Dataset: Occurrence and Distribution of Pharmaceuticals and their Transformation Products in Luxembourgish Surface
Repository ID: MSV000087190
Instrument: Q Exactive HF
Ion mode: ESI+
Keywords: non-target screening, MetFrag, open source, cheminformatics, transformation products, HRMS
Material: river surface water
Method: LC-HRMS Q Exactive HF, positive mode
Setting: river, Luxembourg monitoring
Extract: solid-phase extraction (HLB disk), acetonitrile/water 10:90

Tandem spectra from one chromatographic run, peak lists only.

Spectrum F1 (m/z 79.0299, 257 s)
mz,intensity
61.0109,335
62.0187,83
62.9901,35
63.9979,999

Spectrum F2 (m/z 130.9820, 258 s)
mz,intensity
68.9428,311
88.0759,122
91.0543,392
103.0543,211
116.9666,242
118.9432,160
130.9822,999

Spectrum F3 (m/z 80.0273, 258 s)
mz,intensity
53.0388,16
62.0103,85
62.0142,228
62.9901,13
63.0181,19
63.0220,52
63.9979,367
64.9974,240
65.0012,305
80.0247,999

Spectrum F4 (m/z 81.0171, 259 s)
mz,intensity
61.0109,10
63.0067,215
64.0145,52
64.9859,21
65.9937,596
81.0172,999

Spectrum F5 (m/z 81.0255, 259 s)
mz,intensity
61.0109,15
63.0066,363
64.0145,86
64.9859,36
65.9937,999

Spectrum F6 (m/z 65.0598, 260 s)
mz,intensity
53.0025,999
58.4416,919
63.3393,819

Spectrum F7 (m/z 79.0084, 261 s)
mz,intensity
61.0109,334
62.0187,82
62.9901,36
63.9979,999

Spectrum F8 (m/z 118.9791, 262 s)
mz,intensity
56.9425,47
72.9373,61
79.0544,26
90.9479,92
91.0544,999
102.9480,26
103.0544,12
104.0622,11
104.9636,138
105.0034,12
108.9586,28
117.0699,38

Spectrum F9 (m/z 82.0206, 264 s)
mz,intensity
62.0143,10
63.0067,6
64.0100,201
64.9859,10
65.0178,41
65.9937,325
66.9971,262
67.0419,7
80.0578,16
82.0206,999

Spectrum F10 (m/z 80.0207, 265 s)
mz,intensity
53.0389,42
62.0103,226
62.0142,590
62.9901,34
63.0181,48
63.0220,133
63.9979,955
64.9974,647
65.0012,801
80.0215,999

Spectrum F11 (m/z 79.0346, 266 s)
mz,intensity
61.0109,343
62.0187,83
62.9901,35
63.9979,999

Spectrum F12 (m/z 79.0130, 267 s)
mz,intensity
61.0109,344
62.0187,85
62.9901,38
63.9979,999

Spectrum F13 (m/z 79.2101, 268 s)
mz,intensity
61.0108,345
62.0187,87
62.9901,36
63.9979,999

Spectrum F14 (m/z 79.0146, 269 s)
mz,intensity
61.0109,340
62.0187,85
62.9901,35
63.9979,999

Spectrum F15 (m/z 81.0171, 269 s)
mz,intensity
61.0109,9
63.0066,209
64.0145,50
64.9859,22
65.9937,587
81.0171,999

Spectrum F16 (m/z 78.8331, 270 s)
mz,intensity
61.0108,343
62.0186,85
62.9901,35
63.9979,999

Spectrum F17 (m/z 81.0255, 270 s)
mz,intensity
61.0108,15
63.0066,351
64.0144,83
64.9859,36
65.9937,999

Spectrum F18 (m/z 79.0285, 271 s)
mz,intensity
61.0108,334
62.0187,84
62.9901,36
63.9979,999

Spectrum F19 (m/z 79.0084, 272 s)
mz,intensity
61.0109,340
62.0187,83
62.9901,39
63.9979,999

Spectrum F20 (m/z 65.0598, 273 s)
mz,intensity
56.3787,927
56.5126,878
58.4620,960
58.7816,999

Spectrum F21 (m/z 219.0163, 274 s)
mz,intensity
61.0109,25
95.0494,28
116.9663,28
130.9821,66
141.0007,45
144.9977,303
156.9980,14
159.0134,999
173.0291,34
176.9697,21
203.9935,13
204.9647,10
205.0013,21
219.0169,117

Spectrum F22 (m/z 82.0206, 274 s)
mz,intensity
62.0103,7
62.0143,8
63.0067,5
64.0100,205
64.9859,10
65.0179,45
65.9937,322
66.9971,267
67.0419,7
80.0578,15
82.0206,999

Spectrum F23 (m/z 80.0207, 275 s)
mz,intensity
53.0388,18
62.0103,84
62.0142,219
62.9901,13
63.0181,20
63.0220,52
63.9979,356
64.9974,240
65.0012,299
80.0215,356
80.0247,999

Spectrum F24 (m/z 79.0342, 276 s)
mz,intensity
61.0109,342
62.0187,84
62.9901,36
63.9979,999

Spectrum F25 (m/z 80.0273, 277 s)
mz,intensity
53.0388,17
62.0104,85
62.0142,225
63.0181,19
63.0220,47
63.9979,359
64.9975,235
65.0012,304
80.0247,999

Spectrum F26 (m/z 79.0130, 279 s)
mz,intensity
61.0109,340
62.0187,80
62.9901,35
63.9979,999

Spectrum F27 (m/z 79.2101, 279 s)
mz,intensity
61.0109,344
62.0187,83
62.9901,36
63.9979,999

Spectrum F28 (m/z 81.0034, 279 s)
mz,intensity
61.0109,13
63.0066,365
64.0145,88
64.9859,40
65.9937,999

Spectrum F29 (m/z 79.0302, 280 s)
mz,intensity
61.0109,336
62.0187,82
62.9901,34
63.9979,999

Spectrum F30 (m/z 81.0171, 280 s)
mz,intensity
61.0109,10
63.0066,215
64.0144,53
64.9859,21
65.9937,594
79.0542,6
81.0171,999
